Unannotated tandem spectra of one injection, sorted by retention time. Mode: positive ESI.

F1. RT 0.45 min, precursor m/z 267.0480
103.054 | 5%
110.071 | 13%
120.078 | 23%
136.062 | 100%
137.065 | 8%
230.099 | 5%

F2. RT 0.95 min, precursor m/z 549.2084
146.060 | 11%
159.091 | 3%
188.071 | 100%
189.074 | 13%
205.098 | 29%
206.101 | 3%

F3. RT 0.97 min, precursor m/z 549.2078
146.061 | 8%
159.092 | 4%
188.070 | 100%
189.074 | 15%
205.097 | 30%
206.101 | 4%

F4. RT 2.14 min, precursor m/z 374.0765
117.035 | 6%
135.043 | 10%
145.027 | 8%
147.042 | 5%
163.039 | 100%
164.042 | 11%
213.005 | 3%
255.017 | 4%
273.028 | 15%
359.066 | 5%

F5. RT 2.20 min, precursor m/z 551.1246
135.042 | 6%
163.039 | 100%
164.042 | 19%
267.039 | 5%
273.031 | 12%
377.078 | 6%
393.046 | 7%
405.072 | 6%
411.063 | 11%
429.072 | 18%

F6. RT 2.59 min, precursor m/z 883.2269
287.057 | 7%
329.066 | 8%
330.073 | 3%
423.073 | 15%
424.076 | 4%
557.107 | 7%
575.118 | 100%
576.119 | 31%
577.120 | 5%
883.227 | 42%

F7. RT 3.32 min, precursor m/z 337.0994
117.033 | 7%
120.081 | 3%
135.045 | 19%
143.119 | 4%
145.028 | 13%
163.039 | 100%
164.044 | 7%

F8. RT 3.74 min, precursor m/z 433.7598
86.097 | 6%
120.083 | 10%
173.130 | 5%
233.162 | 3%
271.057 | 5%
283.059 | 36%
284.066 | 16%
295.060 | 5%
297.077 | 10%
298.083 | 4%
313.070 | 100%
314.073 | 17%
323.093 | 10%
325.071 | 8%
337.072 | 16%
343.081 | 15%
344.083 | 7%
351.083 | 6%
355.084 | 5%
367.081 | 10%
379.081 | 14%
397.091 | 29%
398.094 | 5%
415.102 | 26%
416.103 | 6%

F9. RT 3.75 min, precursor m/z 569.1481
85.029 | 8%
126.999 | 15%
129.054 | 11%
133.027 | 15%
151.038 | 7%
169.048 | 16%
185.011 | 12%
187.059 | 17%
191.033 | 9%
193.044 | 6%
203.025 | 18%
221.032 | 11%
227.023 | 11%
237.036 | 11%
245.035 | 20%
255.047 | 52%
256.050 | 7%
259.060 | 8%
261.028 | 17%
263.045 | 14%
287.042 | 7%
297.096 | 11%
353.055 | 12%
357.115 | 23%
358.119 | 6%
371.064 | 8%
379.097 | 13%
395.062 | 8%
401.104 | 39%
402.110 | 6%
413.076 | 10%
423.092 | 52%
424.095 | 9%
525.159 | 44%
526.159 | 12%
569.148 | 100%

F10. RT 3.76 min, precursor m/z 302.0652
137.022 | 29%
145.064 | 21%
151.040 | 26%
153.016 | 100%
154.024 | 21%
165.020 | 25%
183.030 | 24%
201.051 | 36%
203.020 | 21%
219.063 | 23%
229.051 | 88%
230.055 | 22%
247.060 | 28%
257.046 | 64%
258.045 | 18%
273.035 | 19%
285.037 | 41%
286.041 | 25%

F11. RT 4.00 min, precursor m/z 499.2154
109.028 | 6%
120.082 | 10%
127.038 | 10%
129.101 | 4%
136.079 | 8%
137.023 | 4%
145.048 | 5%
171.115 | 5%
175.112 | 5%
183.148 | 6%
185.040 | 20%
219.016 | 4%
223.115 | 5%
227.051 | 4%
229.086 | 5%
229.155 | 7%
231.090 | 4%
283.076 | 11%
285.094 | 4%
321.129 | 5%
329.084 | 6%
337.157 | 7%
345.079 | 51%
347.096 | 47%
348.096 | 11%
371.141 | 4%
395.165 | 7%
415.153 | 4%
437.216 | 8%
457.170 | 13%
497.163 | 7%
499.217 | 100%

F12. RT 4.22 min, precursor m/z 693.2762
164.069 | 5%
204.063 | 14%
243.111 | 5%
271.108 | 5%
285.122 | 27%
286.127 | 6%
287.100 | 6%
295.108 | 6%
301.117 | 9%
303.133 | 41%
304.136 | 9%
323.104 | 30%
324.108 | 6%
325.118 | 10%
341.115 | 4%
355.129 | 7%
415.149 | 6%
432.157 | 6%
456.151 | 7%
462.167 | 13%
463.169 | 4%
474.165 | 58%
475.170 | 17%
506.190 | 10%
507.189 | 4%
581.240 | 5%
583.223 | 13%
584.219 | 10%
597.233 | 4%
607.223 | 8%
608.211 | 4%
625.228 | 100%
626.236 | 42%
627.233 | 8%
657.258 | 7%
658.265 | 4%

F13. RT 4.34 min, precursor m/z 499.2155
117.066 | 5%
185.041 | 8%
321.129 | 8%
337.163 | 6%
397.195 | 5%
437.217 | 11%
439.194 | 4%
453.175 | 8%
497.167 | 11%
499.215 | 100%

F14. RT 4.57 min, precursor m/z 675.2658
136.074 | 3%
204.066 | 15%
229.157 | 7%
243.112 | 16%
255.114 | 6%
284.116 | 4%
285.123 | 100%
286.126 | 14%
287.127 | 4%
301.124 | 5%
303.134 | 58%
304.137 | 13%
323.103 | 10%
324.111 | 5%
355.124 | 3%
581.230 | 3%
609.234 | 6%
610.243 | 4%
639.249 | 3%

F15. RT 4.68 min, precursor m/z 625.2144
477.991 | 5%
540.007 | 11%
558.017 | 4%
622.029 | 100%
623.032 | 22%

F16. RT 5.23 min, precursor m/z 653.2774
153.018 | 3%
185.044 | 5%
227.056 | 3%
327.102 | 5%
337.108 | 22%
338.111 | 5%
347.092 | 3%
371.097 | 7%
387.088 | 7%
389.106 | 45%
390.112 | 14%
431.082 | 8%
433.095 | 100%
434.096 | 22%
435.099 | 4%
609.287 | 5%
635.279 | 3%
653.277 | 31%

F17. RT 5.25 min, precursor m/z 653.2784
185.043 | 8%
337.106 | 32%
338.108 | 6%
347.097 | 4%
371.091 | 6%
387.094 | 9%
389.107 | 41%
390.107 | 11%
431.082 | 7%
433.095 | 100%
434.099 | 15%
609.282 | 5%
635.272 | 9%
653.281 | 23%

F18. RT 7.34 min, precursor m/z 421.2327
141.091 | 6%
146.981 | 25%
155.010 | 6%
203.042 | 5%
221.056 | 17%
321.143 | 46%
322.144 | 7%
419.183 | 100%
421.230 | 92%

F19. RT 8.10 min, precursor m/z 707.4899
121.067 | 2%
133.086 | 3%
184.073 | 3%
291.233 | 3%
578.517 | 5%
707.492 | 100%

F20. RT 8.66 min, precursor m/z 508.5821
508.581 | 100%

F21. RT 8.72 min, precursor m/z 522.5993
520.580 | 18%
522.596 | 100%

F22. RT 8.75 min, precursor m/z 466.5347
98.982 | 3%
155.012 | 5%
183.044 | 5%
201.053 | 3%
341.306 | 13%
466.535 | 100%

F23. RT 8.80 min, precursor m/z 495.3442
435.325 | 3%
495.344 | 100%

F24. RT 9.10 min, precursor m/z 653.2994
138.052 | 4%
337.104 | 23%
338.113 | 5%
503.248 | 5%
521.262 | 7%
565.245 | 100%
566.186 | 6%
566.249 | 45%
567.244 | 12%
594.287 | 8%
607.256 | 8%
608.255 | 5%
653.296 | 54%

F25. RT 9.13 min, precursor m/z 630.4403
389.243 | 12%
447.301 | 16%
505.338 | 11%
547.270 | 23%
575.266 | 100%
576.263 | 12%
589.247 | 10%
607.291 | 34%

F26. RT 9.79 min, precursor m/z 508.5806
203.055 | 1%
254.284 | 2%
256.298 | 1%
258.278 | 1%
282.321 | 2%
286.312 | 2%
492.546 | 1%
493.555 | 1%
505.335 | 1%
508.582 | 100%

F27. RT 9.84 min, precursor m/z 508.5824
85.102 | 1%
254.288 | 1%
258.287 | 1%
282.314 | 2%
286.312 | 1%
492.554 | 2%
493.556 | 1%
508.581 | 100%

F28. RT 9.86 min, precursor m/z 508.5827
254.281 | 2%
256.297 | 1%
257.303 | 1%
258.274 | 1%
270.312 | 1%
282.319 | 2%
286.308 | 1%
492.554 | 3%
508.582 | 100%

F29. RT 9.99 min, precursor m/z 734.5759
108.088 | 4%
117.092 | 5%
148.998 | 9%
184.074 | 100%
185.077 | 8%
233.180 | 4%
264.272 | 4%
277.182 | 5%
282.280 | 13%
300.292 | 5%
536.493 | 3%
554.514 | 17%
555.515 | 5%
572.528 | 9%
573.531 | 5%
589.445 | 5%
590.486 | 5%
591.497 | 3%
595.465 | 4%
604.544 | 4%
605.543 | 10%
606.542 | 3%
609.485 | 4%
636.596 | 4%
734.575 | 7%

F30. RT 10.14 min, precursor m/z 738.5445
121.100 | 1%
148.996 | 1%
184.073 | 4%
261.219 | 1%
263.237 | 1%
335.261 | 1%
337.270 | 1%
597.487 | 25%
598.492 | 12%
599.497 | 3%
735.482 | 1%
738.549 | 100%

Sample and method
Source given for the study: food metagenome
Mass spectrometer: maXis
Preparation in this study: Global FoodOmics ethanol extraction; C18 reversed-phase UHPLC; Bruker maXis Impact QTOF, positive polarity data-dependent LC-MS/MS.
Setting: food
Method: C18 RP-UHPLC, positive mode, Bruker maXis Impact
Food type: Fig_raw
Material: fig
Extract: ethanol
Data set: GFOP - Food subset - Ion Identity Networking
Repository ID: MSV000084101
